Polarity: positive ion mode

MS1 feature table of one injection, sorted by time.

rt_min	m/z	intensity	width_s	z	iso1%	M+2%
4.36	102.089	2.1e1	9	-	-	-
4.36	112.014	1.3e1	7	-	-	-
4.36	113.965	5.4e1	14	-	-	-
4.36	186.958	2.5e1	3	-	-	-
4.36	581.156	2.1e1	5	-	-	-
4.37	593.131	2.9e1	3	-	-	-
4.38	1021.272	1.4e1	3	-	-	-
4.39	105.032	5.0e1	3	-	-	-
4.39	779.165	3.7e1	4	-	-	-
4.39	763.640	1.7e1	3	-	-	-
4.40	771.191	4.6e1	5	-	-	-
4.40	567.163	1.4e1	6	-	-	-
4.41	316.222	2.1e1	3	-	-	-
4.41	340.051	2.1e1	4	-	-	-
4.41	143.107	2.1e1	3	-	-	-
4.42	801.179	5.8e1	3	-	-	-
4.42	623.120	5.7e1	3	-	-	-
4.42	1302.265	5.2e1	2	-	-	-
4.42	841.113	5.1e1	4	1	46	-
4.42	840.112	4.5e1	2	-	-	-
4.42	1465.285	4.4e1	3	-	-	-
4.42	1574.399	4.3e1	3	1	26	29
4.42	786.193	4.1e1	5	-	-	-
4.42	1464.292	2.7e1	4	-	-	-
4.42	627.757	2.4e1	4	-	-	-
4.42	624.308	1.3e1	4	-	-	-
4.43	647.156	3.0e1	3	1	50	-
4.43	663.125	2.1e1	4	-	-	-
4.43	803.203	1.9e1	5	-	-	-
4.44	759.584	1.8e1	2	-	-	-
4.45	155.032	2.3e1	4	-	-	-
4.45	804.426	2.3e1	4	-	-	-
4.46	115.964	1.5e1	4	-	-	-
4.46	248.973	1.3e1	5	-	-	-
4.47	102.091	2.0e1	14	-	-	-
4.47	209.082	1.7e1	3	-	-	-
4.48	737.081	4.9e1	5	3	83	-
4.49	736.737	5.8e1	3	-	-	-
4.49	593.143	2.9e1	8	-	-	-
4.50	128.951	5.2e1	18	-	-	-
